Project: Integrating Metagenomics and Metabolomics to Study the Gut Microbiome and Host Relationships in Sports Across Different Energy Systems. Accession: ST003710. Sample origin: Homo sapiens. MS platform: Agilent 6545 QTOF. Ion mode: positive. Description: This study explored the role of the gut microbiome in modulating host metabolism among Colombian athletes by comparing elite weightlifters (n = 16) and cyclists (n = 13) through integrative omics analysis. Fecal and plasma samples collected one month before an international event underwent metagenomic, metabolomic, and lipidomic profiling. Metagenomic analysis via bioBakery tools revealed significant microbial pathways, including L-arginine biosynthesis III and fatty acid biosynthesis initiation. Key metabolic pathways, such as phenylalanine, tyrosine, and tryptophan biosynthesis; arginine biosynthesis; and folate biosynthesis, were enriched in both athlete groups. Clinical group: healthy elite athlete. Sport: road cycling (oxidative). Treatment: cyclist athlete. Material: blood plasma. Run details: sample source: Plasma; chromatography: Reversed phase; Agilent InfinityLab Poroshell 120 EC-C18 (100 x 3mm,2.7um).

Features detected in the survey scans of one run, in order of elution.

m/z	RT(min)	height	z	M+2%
374.304	14.62	1.8e3	-	-
826.566	14.62	1.5e3	-	-
556.442	14.62	1.4e3	-	-
628.464	14.64	7.3e3	1	-
493.390	14.64	5.4e3	-	-
884.498	14.64	3.7e3	-	-
521.384	14.64	2.5e3	-	-
335.294	14.64	2.3e3	-	-
575.391	14.64	2.1e3	-	-
185.080	14.64	1.8e3	-	-
593.474	14.66	1.3e3	-	-
902.490	14.66	1.3e3	-	-
923.486	14.66	1.2e3	-	-
161.096	14.67	4.9e3	-	-
767.535	14.67	2.4e3	-	-
87.937	14.67	1.9e3	-	-
728.561	14.67	1.7e3	-	-
560.401	14.67	1.6e3	-	-
858.494	14.67	1.6e3	-	-
295.227	14.67	1.4e3	-	-
499.374	14.69	2.3e3	-	-
490.359	14.69	2.2e3	-	-
885.502	14.69	2.2e3	-	-
924.487	14.69	1.8e3	-	-
468.384	14.69	1.6e3	-	-
520.408	14.69	1.3e3	-	-
584.438	14.70	7.5e3	1	-
121.029	14.70	2.4e3	-	-
791.622	14.70	1.8e3	-	-
96.938	14.70	1.2e3	-	-
781.622	14.72	3.6e3	-	-
797.453	14.72	2.5e3	1	-
778.571	14.72	2.5e3	-	-
788.350	14.72	2.4e3	-	-
774.652	14.72	1.8e3	-	-
707.592	14.72	1.8e3	-	-
880.509	14.72	1.7e3	-	-
854.462	14.72	1.6e3	-	-
922.141	14.72	1.5e3	-	-
727.575	14.72	1.5e3	-	-
788.667	14.74	6.0e3	-	-
781.593	14.74	4.5e3	-	-
755.582	14.74	3.0e3	-	-
707.542	14.74	2.5e3	-	-
801.618	14.74	1.3e3	-	-
904.532	14.74	1.2e3	-	-
747.572	14.75	2.9e3	-	-
799.550	14.75	2.3e3	-	-
713.499	14.75	2.0e3	-	-
933.512	14.75	1.9e3	-	-
441.320	14.75	1.2e3	-	-
510.453	14.77	3.1e3	-	-
503.410	14.77	2.6e3	-	-
62.930	14.77	1.8e3	-	-
853.557	14.77	1.6e3	-	-
861.504	14.77	1.5e3	-	-
718.577	14.79	3.7e3	-	-
640.537	14.79	2.8e3	-	-
831.630	14.79	2.4e3	-	-
800.539	14.79	2.1e3	-	-
543.402	14.79	2.0e3	-	-
830.697	14.79	1.6e3	-	-
421.369	14.79	1.5e3	-	-
896.453	14.79	1.5e3	-	-
425.363	14.79	1.5e3	-	-
775.629	14.79	1.3e3	-	-
465.218	14.80	4.0e3	-	-
378.299	14.80	3.7e3	-	-
445.368	14.80	2.5e3	-	-
403.359	14.80	2.3e3	-	-
834.700	14.80	1.8e3	-	-
579.424	14.80	1.7e3	-	-
503.376	14.80	1.5e3	-	-
631.484	14.80	1.5e3	-	-
721.595	14.80	1.5e3	-	-
587.511	14.80	1.2e3	-	-
859.599	14.80	1.2e3	-	-
559.398	14.82	7.2e3	1	-
820.586	14.82	5.5e3	-	-
740.558	14.82	2.0e3	-	-
97.101	14.82	1.9e3	-	-
383.205	14.82	1.8e3	-	-
728.587	14.82	1.7e3	-	-
806.674	14.82	1.4e3	-	-
379.227	14.84	7.6e3	-	-
77.941	14.84	5.4e3	-	-
766.533	14.84	4.2e3	-	-
773.621	14.84	3.3e3	-	-
279.093	14.84	2.3e3	-	-
948.479	14.84	1.6e3	-	-
736.573	14.84	1.5e3	-	-
631.454	14.84	1.4e3	-	-
429.373	14.85	4.9e3	-	-
860.499	14.85	2.3e3	-	-
105.033	14.85	2.2e3	-	-
499.377	14.85	2.1e3	-	-
886.502	14.85	1.9e3	-	-
872.540	14.85	1.5e3	-	-
444.346	14.87	2.4e3	-	-
910.515	14.87	2.4e3	-	-
520.435	14.87	1.9e3	-	-
521.384	14.87	1.8e3	-	-
776.603	14.87	1.8e3	-	-
121.072	14.87	1.7e3	-	-
826.559	14.87	1.7e3	-	-
600.469	14.87	1.5e3	-	-
477.394	14.87	1.4e3	-	-
250.086	14.89	6.0e3	-	-
536.401	14.89	3.3e3	-	-
881.509	14.89	1.9e3	-	-
129.018	14.89	1.8e3	-	-
494.392	14.89	1.7e3	-	-
779.603	14.89	1.7e3	-	-
512.415	14.89	1.6e3	-	-
574.385	14.90	4.4e3	1	-
459.346	14.90	3.0e3	-	-
776.565	14.90	2.2e3	-	-
904.510	14.90	2.0e3	-	-
813.042	14.90	1.5e3	2	-
848.654	14.90	1.4e3	-	-
114.091	14.90	1.3e3	-	-
536.468	14.92	4.8e3	-	-
718.534	14.92	4.4e3	-	-
414.431	14.92	3.5e3	-	-
807.631	14.92	3.3e3	-	-
798.661	14.92	2.5e3	-	-
748.571	14.92	1.8e3	-	-
473.363	14.94	2.0e3	-	-
890.519	14.94	1.8e3	-	-
716.521	14.94	1.8e3	-	-
702.566	14.94	1.6e3	-	-
930.493	14.95	3.5e3	-	-
799.606	14.95	2.2e3	-	-
818.563	14.95	1.9e3	-	-
898.465	14.95	1.6e3	-	-
393.320	14.95	1.4e3	-	-
798.622	14.97	4.0e3	-	-
596.510	14.97	4.0e3	-	-
407.335	14.97	2.9e3	-	-
770.511	14.97	2.0e3	-	-
803.666	14.97	1.7e3	-	-
778.585	14.97	1.7e3	-	-
742.651	14.97	1.4e3	-	-
854.464	14.97	1.4e3	-	-
916.514	14.97	1.3e3	-	-
470.423	14.97	1.3e3	-	-
559.397	14.99	6.6e3	-	-
799.540	14.99	3.2e3	-	-
775.570	15.00	4.9e3	-	-
860.503	15.00	2.0e3	-	-
678.505	15.00	1.9e3	-	-
890.529	15.00	1.7e3	-	-
934.521	15.00	1.4e3	-	-
802.669	15.00	1.3e3	-	-
270.280	15.02	2.6e3	-	-
538.418	15.02	2.2e3	-	-
886.513	15.02	2.1e3	-	-
62.929	15.02	2.0e3	-	-
888.521	15.02	2.0e3	-	-
800.608	15.02	1.9e3	-	-
850.560	15.02	1.8e3	-	-
87.937	15.02	1.7e3	-	-
838.673	15.02	1.5e3	-	-
645.498	15.04	3.9e3	-	-
778.574	15.04	2.5e3	-	-
931.496	15.04	2.4e3	-	-
853.556	15.04	1.9e3	-	-
912.517	15.04	1.7e3	-	-
928.483	15.04	1.2e3	-	-
408.333	15.05	7.4e3	-	-
531.367	15.05	5.4e3	-	-
501.393	15.05	3.1e3	-	-
363.311	15.05	3.0e3	-	-
672.528	15.05	2.7e3	-	-
417.336	15.05	2.4e3	-	-
592.467	15.05	2.2e3	-	-
509.383	15.05	1.9e3	-	-
503.375	15.05	1.5e3	-	-
489.356	15.07	8.2e3	1	-
491.372	15.07	7.4e3	-	-
475.341	15.07	6.9e3	1	-
147.081	15.07	5.9e3	-	-
690.535	15.07	5.4e3	-	-
493.389	15.07	5.2e3	-	-
507.273	15.07	4.1e3	-	-
557.382	15.07	3.7e3	-	-
441.299	15.07	3.6e3	-	-
517.389	15.07	3.1e3	-	-
405.373	15.07	2.7e3	-	-
551.467	15.07	2.4e3	-	-
338.377	15.07	2.4e3	-	-
463.341	15.08	8.2e3	-	-
507.367	15.08	7.7e3	-	-
123.117	15.08	7.4e3	-	-
57.070	15.08	6.6e3	-	-
71.086	15.08	6.1e3	-	-
561.414	15.08	5.5e3	-	-
406.330	15.08	5.5e3	-	-
97.101	15.08	5.3e3	-	-
83.086	15.08	5.1e3	-	-
69.070	15.08	4.8e3	-	-
85.102	15.08	4.7e3	-	-
599.465	15.08	4.6e3	1	-
81.070	15.08	4.6e3	-	-
578.419	15.08	4.6e3	-	-
221.227	15.08	4.3e3	-	-
541.389	15.08	4.0e3	-	-
137.133	15.08	4.0e3	-	-
487.341	15.08	3.8e3	-	-
552.484	15.08	3.6e3	-	-
437.363	15.08	3.5e3	-	-
633.471	15.08	3.3e3	-	-
536.402	15.08	2.9e3	-	-
589.446	15.08	2.9e3	-	-
119.086	15.08	2.9e3	-	-
67.055	15.08	2.9e3	-	-
455.376	15.08	2.8e3	-	-
601.481	15.08	2.7e3	-	-
578.487	15.08	2.7e3	-	-
125.132	15.08	2.5e3	-	-
573.451	15.08	2.4e3	-	-
399.256	15.08	2.2e3	-	-
339.273	15.08	2.2e3	-	-
165.164	15.08	1.9e3	-	-
391.358	15.08	1.9e3	-	-
479.333	15.08	1.6e3	-	-
477.356	15.10	6.5e3	-	-
354.338	15.10	6.4e3	-	-
533.382	15.10	4.9e3	1	-
579.499	15.10	4.3e3	1	-
597.510	15.10	4.1e3	-	-
419.352	15.10	3.7e3	-	-
579.424	15.10	2.8e3	-	-
319.299	15.10	2.7e3	-	-
631.455	15.10	2.4e3	-	-
553.485	15.10	2.4e3	-	-
477.392	15.10	2.1e3	-	-
485.386	15.10	2.1e3	-	-
605.442	15.10	1.9e3	-	-
629.504	15.10	1.7e3	-	-
562.492	15.10	1.4e3	-	-
774.565	15.12	8.4e3	-	-
415.322	15.12	4.5e3	-	-
473.324	15.12	4.0e3	-	-
515.372	15.12	4.0e3	-	-
593.477	15.12	3.4e3	-	-
337.331	15.12	3.3e3	-	-
503.410	15.12	3.2e3	-	-
337.311	15.12	2.8e3	-	-
629.440	15.12	2.6e3	-	-
543.401	15.12	2.4e3	-	-
282.280	15.12	2.2e3	-	-
431.353	15.12	2.1e3	-	-
513.356	15.12	2.1e3	-	-
451.377	15.12	1.7e3	-	-
805.659	15.12	1.7e3	-	-
149.046	15.12	1.5e3	-	-
421.368	15.12	1.4e3	-	-
788.667	15.13	8.4e3	-	-
535.399	15.13	7.4e3	-	-
820.620	15.13	7.1e3	-	-
820.586	15.13	6.8e3	-	-
835.662	15.13	6.1e3	1	-
814.573	15.13	6.1e3	1	-
263.237	15.13	5.3e3	-	-
778.576	15.13	4.9e3	-	-
449.363	15.13	4.5e3	-	-
704.524	15.13	4.4e3	-	-
816.636	15.13	3.8e3	-	-
789.562	15.13	3.5e3	-	-
799.547	15.13	3.5e3	1	-
776.523	15.13	3.2e3	-	-
799.601	15.13	2.9e3	-	-
770.514	15.13	2.8e3	-	-
728.562	15.13	2.8e3	-	-
852.553	15.13	2.8e3	-	-
635.471	15.13	2.7e3	-	-
821.651	15.13	2.7e3	-	-
475.378	15.13	2.6e3	-	-
299.259	15.13	2.6e3	-	-
791.626	15.13	2.5e3	-	-
779.602	15.13	2.5e3	-	-
740.641	15.13	2.3e3	-	-
802.574	15.13	2.1e3	-	-
860.612	15.13	1.9e3	-	-
844.617	15.13	1.8e3	-	-
468.384	15.13	1.8e3	-	-
563.427	15.13	1.8e3	-	-
816.693	15.13	1.8e3	-	-
533.456	15.13	1.7e3	-	-
494.392	15.13	1.5e3	-	-
479.374	15.13	1.5e3	-	-
337.201	15.15	6.8e3	-	-
754.575	15.15	6.6e3	1	-
805.612	15.15	5.4e3	-	-
797.589	15.15	5.1e3	-	-
831.625	15.15	3.6e3	-	-
745.559	15.15	3.4e3	-	-
520.409	15.15	2.7e3	-	-
465.357	15.15	2.5e3	-	-
425.363	15.15	2.3e3	-	-
133.101	15.15	2.3e3	-	-
135.117	15.15	2.2e3	-	-
872.549	15.15	2.1e3	-	-
598.512	15.15	2.1e3	-	-
859.599	15.15	1.9e3	-	-
689.560	15.15	1.8e3	-	-
825.616	15.15	1.6e3	-	-
463.379	15.15	1.6e3	-	-
795.514	15.15	1.6e3	-	-
746.570	15.17	6.6e3	-	-
347.280	15.17	4.6e3	-	-
575.467	15.17	3.1e3	-	-
776.572	15.17	2.9e3	-	-
433.368	15.17	2.0e3	-	-
609.471	15.17	1.5e3	-	-
857.719	15.18	2.5e3	-	-
851.568	15.18	1.4e3	-	-
798.632	15.20	4.6e3	-	-
823.533	15.20	3.6e3	-	-
508.459	15.20	3.5e3	1	-
724.528	15.20	3.5e3	-	-
171.138	15.20	2.5e3	-	-
616.463	15.20	2.1e3	-	-
195.123	15.20	2.0e3	-	-
888.520	15.20	2.0e3	-	-
748.579	15.20	1.9e3	-	-
818.646	15.20	1.9e3	-	-
151.097	15.20	1.8e3	-	-
577.409	15.20	1.8e3	-	-
557.456	15.20	1.6e3	-	-
720.589	15.22	3.9e3	-	-
716.558	15.23	4.9e3	-	-
447.404	15.23	2.8e3	-	-
801.614	15.23	1.9e3	-	-
912.518	15.23	1.5e3	-	-
706.539	15.25	5.3e3	-	-
224.129	15.25	2.7e3	-	-
62.929	15.25	1.9e3	-	-
543.431	15.25	1.4e3	-	-
615.459	15.27	3.8e3	-	-
672.528	15.27	3.8e3	-	-
271.319	15.27	2.2e3	-	-
716.580	15.27	2.1e3	-	-
399.250	15.27	1.8e3	-	-
861.503	15.27	1.6e3	-	-
452.395	15.28	3.1e3	-	-
539.431	15.28	2.8e3	-	-
464.432	15.28	2.2e3	-	-
748.597	15.28	2.2e3	-	-
590.450	15.28	1.8e3	-	-
580.502	15.28	1.8e3	-	-
948.486	15.28	1.5e3	-	-
858.495	15.28	1.4e3	-	-
535.399	15.30	5.4e3	-	-
813.551	15.30	2.0e3	-	-
656.496	15.30	1.8e3	-	-
890.522	15.30	1.7e3	-	-
431.352	15.30	1.7e3	-	-
755.609	15.30	1.5e3	-	-
455.375	15.32	4.3e3	-	-
631.482	15.32	1.6e3	-	-
520.436	15.32	1.5e3	-	-
600.484	15.33	7.0e3	-	-
628.503	15.33	6.1e3	-	-
509.382	15.33	3.8e3	-	-
698.531	15.33	2.3e3	-	-
627.536	15.33	2.1e3	-	-
256.265	15.33	1.6e3	-	-
533.456	15.33	1.5e3	-	-
922.462	15.33	1.4e3	-	-
264.269	15.35	3.7e3	-	-
805.503	15.35	3.6e3	-	-
403.379	15.35	2.5e3	-	-
584.474	15.37	6.3e3	1	-
773.549	15.37	2.3e3	-	-
184.111	15.37	2.2e3	-	-
767.633	15.37	2.0e3	-	-
381.206	15.38	3.6e3	-	-
823.514	15.38	3.3e3	-	-
706.632	15.38	2.1e3	-	-
417.374	15.38	2.0e3	-	-
790.677	15.38	1.4e3	-	-
707.588	15.40	3.1e3	-	-
700.525	15.40	1.9e3	-	-
540.447	15.41	7.0e3	1	-
125.000	15.41	6.1e3	-	-
177.112	15.41	2.5e3	-	-
771.022	15.41	1.8e3	-	-
184.087	15.45	5.5e3	-	-
262.253	15.45	2.7e3	-	-
771.641	15.45	2.4e3	-	-
779.600	15.45	1.8e3	-	-
912.518	15.45	1.4e3	-	-
349.296	15.45	1.3e3	-	-
496.421	15.46	7.7e3	1	-
773.652	15.46	3.2e3	-	-
533.383	15.46	2.0e3	-	-
779.569	15.46	1.6e3	-	-
727.613	15.46	1.4e3	-	-
